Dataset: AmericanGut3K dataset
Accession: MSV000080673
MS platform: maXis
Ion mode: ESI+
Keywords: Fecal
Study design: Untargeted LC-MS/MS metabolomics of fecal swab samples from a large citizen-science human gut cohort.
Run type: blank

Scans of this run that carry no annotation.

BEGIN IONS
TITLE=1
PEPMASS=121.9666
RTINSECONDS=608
121.9664 100
103.9568 3
108.9422 2
END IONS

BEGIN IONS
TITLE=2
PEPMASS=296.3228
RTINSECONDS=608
294.3096 100
141.1261 48
138.0983 44
158.9644 34
131.0697 32
269.1160 31
279.1415 30
278.2169 29
184.2127 27
179.1781 26
123.1181 25
147.0674 25
85.0657 23
95.0473 23
172.9812 22
109.1009 21
294.1929 21
180.1828 20
END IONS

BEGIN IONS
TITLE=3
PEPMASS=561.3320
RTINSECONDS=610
559.3778 100
559.5173 65
559.2955 22
310.3126 18
282.2827 17
558.5089 14
131.0711 14
541.5398 13
558.4783 13
183.0615 11
177.1117 11
460.3869 11
515.3313 10
459.3103 9
137.0956 9
459.2610 9
500.4373 9
299.3159 9
END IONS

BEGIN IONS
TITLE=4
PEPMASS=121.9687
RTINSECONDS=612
121.9662 100
122.1001 11
121.7170 3
END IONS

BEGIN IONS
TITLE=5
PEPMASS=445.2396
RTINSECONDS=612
445.2374 100
443.2800 14
443.3372 13
133.0844 10
442.4450 10
83.0869 8
203.0807 7
416.4223 7
330.8109 7
355.3379 6
143.1038 6
359.0315 5
399.2094 5
150.0886 5
399.2458 5
299.1578 5
161.0768 5
167.1438 4
END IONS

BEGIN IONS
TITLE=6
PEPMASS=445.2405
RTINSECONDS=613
445.2414 100
443.3145 19
170.0624 13
87.0468 11
384.3005 11
249.2155 9
169.1702 9
177.1083 9
95.0831 8
140.0643 8
400.2326 8
277.9270 7
393.2435 7
283.1775 7
442.2490 7
443.3715 7
147.0928 6
399.2410 6
END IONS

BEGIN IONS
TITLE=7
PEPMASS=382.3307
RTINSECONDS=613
382.3267 100
203.1264 40
195.1317 39
365.3156 33
363.3203 30
87.0433 28
335.2816 28
229.2126 26
157.0999 26
273.2432 21
82.9454 19
84.0772 19
130.0484 19
129.0475 17
338.3339 16
205.1171 15
225.0244 15
363.2690 14
END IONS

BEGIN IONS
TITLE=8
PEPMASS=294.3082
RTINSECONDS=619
151.8529 100
96.0894 70
113.0758 67
279.2331 67
133.1006 63
149.0948 63
269.1559 63
277.2151 60
83.0852 56
109.1016 54
90.9771 51
263.9876 47
END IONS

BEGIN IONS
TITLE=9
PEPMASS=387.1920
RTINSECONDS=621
385.2491 100
133.0854 76
95.0124 61
385.3071 53
283.1618 50
263.2273 47
385.1005 45
367.2654 35
220.9829 34
353.2174 32
355.2344 32
385.1655 31
111.1165 29
341.1907 26
369.2369 26
371.2253 26
END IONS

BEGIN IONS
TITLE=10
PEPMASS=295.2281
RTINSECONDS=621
119.0834 100
277.2054 63
91.9366 62
226.9532 62
157.0989 55
279.2200 52
295.2260 48
90.9730 47
121.1018 47
158.9687 47
117.0693 45
183.1391 45
126.1269 42
235.1270 40
139.1504 38
123.1200 35
129.9867 33
293.2221 32
END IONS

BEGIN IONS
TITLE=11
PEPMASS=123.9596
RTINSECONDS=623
124.0864 100
123.9638 41
123.0841 3
122.9603 3
END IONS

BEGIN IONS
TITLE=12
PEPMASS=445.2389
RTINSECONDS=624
445.2413 100
443.3369 22
399.2366 19
443.3057 16
95.0870 8
317.2874 7
321.2425 7
155.1050 6
225.0402 6
285.0533 5
400.2318 5
285.2406 5
299.1552 4
371.2257 4
END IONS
